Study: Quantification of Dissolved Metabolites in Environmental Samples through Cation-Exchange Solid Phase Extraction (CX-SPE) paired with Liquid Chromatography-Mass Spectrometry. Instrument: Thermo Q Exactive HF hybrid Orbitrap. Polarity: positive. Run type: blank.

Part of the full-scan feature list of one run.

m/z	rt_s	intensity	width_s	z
135.044	702	1.3e4	13	-
422.184	702	1.2e4	9	-
73.065	702	1.2e4	13	-
152.071	703	1.2e4	15	-
132.056	704	1.2e4	16	-
245.079	705	5.0e4	187	-
401.887	705	1.7e4	67	-
85.040	705	1.6e4	37	-
82.049	705	1.3e4	10	-
194.129	705	1.2e4	9	-
131.163	706	2.0e4	72	-
413.266	706	1.6e4	35	-
162.103	706	1.3e4	69	-
148.060	707	4.1e4	30	-
130.050	707	1.4e4	20	-
151.050	707	1.4e4	24	-
304.176	707	1.4e4	22	-
220.133	707	1.3e4	14	-
139.098	708	1.5e4	43	-
103.051	709	3.9e4	10	-
76.040	709	3.5e4	18	-
387.087	709	1.8e4	18	-
62.049	709	1.3e4	8	-
360.150	710	6.2e4	17	-
191.018	711	1.3e4	14	-
132.077	712	1.7e4	12	-
137.107	712	1.5e4	5	-
150.113	712	1.4e4	55	-
214.127	714	1.7e4	27	-
195.088	715	1.4e4	42	-
349.994	715	1.4e4	36	-
291.069	716	1.5e4	19	-
396.916	717	2.4e4	65	-
103.095	717	1.3e4	12	-
382.877	718	2.6e4	83	-
678.996	719	2.1e4	117	-
422.869	719	1.9e4	51	-
242.223	719	1.5e4	51	-
416.847	720	1.4e4	20	-
137.107	720	1.3e4	26	-
229.199	720	1.3e4	14	-
229.072	720	1.2e4	7	-
63.064	721	1.4e4	16	-
82.945	722	4.2e4	174	-
133.064	722	2.4e4	142	-
262.900	722	1.7e4	57	-
184.920	722	1.6e4	30	-
198.085	722	1.4e4	15	-
398.000	722	1.3e4	18	-
356.881	723	4.2e4	65	-
213.094	723	3.2e4	59	-
322.867	723	2.7e4	67	-
123.041	723	1.2e4	20	-
134.045	723	3.1e4	19	-
358.844	723	1.3e4	39	-
152.071	723	1.3e4	22	-
489.991	723	1.2e4	5	-
176.103	724	3.4e4	22	-
378.863	724	2.6e4	66	-
141.066	724	1.2e4	28	-
147.984	724	1.2e4	15	-
532.439	724	1.2e4	20	-
106.053	725	3.8e4	11	-
474.894	725	1.5e4	49	-
134.071	725	1.4e4	78	-
141.102	725	1.3e4	66	-
400.888	727	6.5e4	75	-
276.895	727	2.3e4	81	-
316.014	727	1.7e4	27	-
280.900	727	1.6e4	55	-
369.101	727	1.5e4	15	-
157.170	727	1.4e4	23	-
360.852	728	1.5e4	56	-
466.991	728	1.2e4	19	-
240.918	728	3.5e4	74	-
114.103	728	2.5e4	9	-
399.891	728	2.0e4	68	-
107.967	728	1.5e4	93	-
478.865	728	1.5e4	47	-
167.107	728	1.3e4	20	-
354.026	728	1.3e4	39	-
152.118	728	1.3e4	9	-
352.260	728	1.3e4	40	-
391.961	728	1.2e4	15	-
236.081	728	1.2e4	10	-
279.903	729	2.3e4	49	-
229.118	729	1.4e4	39	-
121.076	729	1.3e4	17	-
338.870	730	2.5e4	46	-
296.044	730	1.5e4	28	-
419.982	730	1.5e4	15	-
301.885	730	1.4e4	42	-
148.112	731	1.4e4	33	-
438.830	732	1.5e4	47	-
347.138	732	1.3e4	9	-
393.291	732	1.2e4	13	-
201.033	733	3.5e4	12	-
336.862	733	2.5e4	68	-
148.926	733	2.1e4	8	-
155.154	733	1.9e4	47	-
251.054	733	1.3e4	29	-
222.950	734	1.5e4	34	-
154.086	734	1.5e4	13	-
89.108	734	1.2e4	20	-
184.170	734	1.2e4	11	-
157.950	735	2.0e4	10	-
374.029	735	1.7e4	69	-
316.014	736	1.4e4	26	-
98.985	736	1.3e4	109	-
106.053	738	3.5e4	5	-
135.102	739	1.4e4	37	-
115.123	740	3.6e4	91	-
77.039	742	1.2e4	20	-
317.997	743	1.6e4	77	-
678.996	744	1.4e4	17	-
294.875	744	1.4e4	28	-
148.935	744	1.2e4	9	-
158.081	744	1.2e4	7	-
96.958	745	1.3e4	27	-
340.882	748	3.3e4	47	-
214.127	748	1.5e4	14	-
156.102	748	1.4e4	10	-
332.869	748	1.4e4	22	-
380.900	748	1.2e4	11	-
63.064	749	1.3e4	27	-
380.874	751	1.3e4	7	-
402.884	752	1.9e4	70	-
290.884	752	1.6e4	49	-
357.990	752	1.4e4	18	-
144.081	753	1.4e4	11	-
207.018	754	5.3e4	181	-
229.199	755	1.4e4	67	-
162.929	755	1.4e4	30	-
536.165	755	1.2e4	31	-
97.051	756	1.4e4	20	-
98.097	756	1.3e4	29	-
158.081	756	1.3e4	10	-
70.041	756	1.2e4	6	-
610.215	757	1.5e4	9	-
416.373	758	1.4e4	38	-
329.280	758	1.3e4	25	-
108.045	758	1.3e4	24	-
646.192	758	1.3e4	7	-
457.087	759	2.5e4	12	-
84.081	759	1.2e4	11	-
678.996	759	1.2e4	36	-
106.053	760	3.7e4	188	-
393.120	761	4.5e4	12	-
379.150	761	3.2e4	10	-
437.101	761	2.7e4	10	-
505.092	761	2.6e4	11	-
398.125	761	2.5e4	12	-
477.104	761	1.9e4	11	-
89.042	761	1.9e4	8	-
252.048	761	1.4e4	21	-
434.101	761	1.3e4	7	-
101.079	761	1.2e4	29	-
318.300	761	1.2e4	11	-
337.153	762	3.6e4	11	-
384.221	762	1.7e4	69	-
629.092	762	1.6e4	11	-
374.195	762	1.6e4	12	-
354.027	762	1.2e4	18	-
460.125	762	1.2e4	7	-
131.126	762	1.2e4	10	-
521.180	764	3.5e4	8	-
543.162	764	2.7e4	6	-
296.045	764	1.7e4	10	-
522.203	764	1.5e4	5	-
527.158	764	1.3e4	27	-
214.127	764	1.2e4	6	-
184.980	765	1.6e4	23	-
378.111	766	6.7e4	11	-
333.038	766	4.1e4	9	-
246.964	766	3.4e4	12	-
311.057	766	3.2e4	9	-
355.021	766	2.9e4	8	-
204.979	766	2.7e4	12	-
587.750	766	2.6e4	22	-
400.933	766	1.4e4	7	-
150.091	766	1.4e4	77	-
294.969	767	5.6e4	14	-
400.093	767	4.5e4	12	-
195.013	767	2.0e4	11	-
286.956	767	1.9e4	11	-
422.075	767	1.7e4	11	-
428.083	767	1.5e4	9	-
458.051	767	1.4e4	10	-
176.139	767	1.3e4	13	-
353.207	767	1.2e4	24	-
127.025	768	6.7e4	12	-
383.010	768	1.5e4	6	-
224.982	768	1.3e4	7	-
310.943	768	1.2e4	7	-
334.962	770	2.6e4	13	-
172.024	770	1.3e4	8	-
215.988	770	1.3e4	9	-
238.976	771	5.8e4	14	-
587.249	771	3.2e4	87	-
244.971	771	1.8e4	9	-
